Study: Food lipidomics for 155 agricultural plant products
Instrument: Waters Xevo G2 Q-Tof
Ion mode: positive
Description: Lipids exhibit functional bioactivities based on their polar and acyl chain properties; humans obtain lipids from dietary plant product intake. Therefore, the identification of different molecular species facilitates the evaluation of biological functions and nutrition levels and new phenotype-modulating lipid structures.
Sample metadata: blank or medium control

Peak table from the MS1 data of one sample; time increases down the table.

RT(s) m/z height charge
756 114.090 1.7e2 -
757 158.156 2.5e2 -
757 137.107 2.9e2 -
757 207.155 3.2e2 -
757 209.084 2.0e2 -
757 183.147 4.6e2 -
757 114.093 2.1e2 -
758 111.093 2.2e2 -
758 153.127 2.9e2 -
758 151.126 3.8e2 -
758 171.156 2.4e2 -
759 199.169 3.7e2 -
759 155.115 3.2e2 -
759 371.304 2.0e2 -
759 167.033 2.5e2 -
760 125.109 2.0e2 -
760 149.024 4.9e2 -
760 171.145 4.1e2 -
760 427.367 1.8e2 -
760 151.115 4.0e2 -
760 234.053 1.7e2 -
760 199.180 3.1e2 -
760 450.355 1.8e2 -
761 206.161 2.8e2 -
761 219.176 1.7e2 -
761 167.040 1.7e2 -
762 146.124 1.7e2 -
762 301.213 2.8e2 -
762 171.150 4.5e2 -
762 139.123 3.4e2 -
763 151.124 3.3e2 -
763 392.285 1.9e2 -
763 142.120 2.9e2 -
763 149.021 2.4e2 -
764 279.090 5.3e2 -
764 156.139 4.5e2 -
764 149.030 2.6e2 -
764 198.165 2.1e2 -
765 153.088 2.1e2 -
765 251.188 2.1e2 -
765 171.147 3.8e2 -
766 183.159 1.8e2 -
766 149.018 4.0e2 -
766 427.384 2.4e2 -
766 199.171 2.1e2 -
766 155.119 3.9e2 -
766 450.345 2.4e2 -
766 149.026 3.1e2 -
767 391.281 4.8e2 -
767 158.153 2.6e2 -
767 137.116 2.5e2 -
767 129.100 1.9e2 -
768 279.163 3.3e2 -
768 183.153 2.8e2 -
768 129.104 3.7e2 -
768 142.125 2.0e2 -
768 139.126 2.0e2 -
768 170.154 1.7e2 -
769 137.109 3.1e2 -
769 149.021 2.1e2 -
769 392.285 2.2e2 -
769 481.816 2.2e2 -
769 234.057 3.2e2 -
769 234.051 4.6e2 -
770 149.026 4.5e2 -
770 111.096 3.5e2 -
770 197.038 2.6e2 -
770 215.024 4.7e2 -
770 158.158 3.0e2 -
770 151.122 2.8e2 -
770 167.038 2.2e2 -
770 114.090 1.9e2 -
771 155.113 2.4e2 -
771 198.159 3.2e2 -
771 139.118 2.0e2 -
771 169.136 5.5e2 -
771 453.776 4.3e2 -
771 183.153 2.2e2 -
772 391.285 5.0e2 -
772 151.127 1.6e2 -
772 128.105 2.9e2 -
773 197.003 4.1e2 -
774 171.147 5.6e2 -
774 142.121 1.8e2 -
774 207.154 2.3e2 -
774 129.102 2.0e2 -
775 139.124 2.3e2 -
775 156.141 2.4e2 -
775 199.002 2.2e2 -
775 153.130 1.9e2 -
776 149.924 3.6e2 -
776 207.161 2.8e2 -
777 197.001 2.6e2 -
777 279.088 3.4e2 -
778 169.135 3.3e2 -
778 199.171 2.2e2 -
778 139.122 2.1e2 -
778 142.124 2.0e2 -
778 391.284 2.2e2 -
779 151.123 2.8e2 -
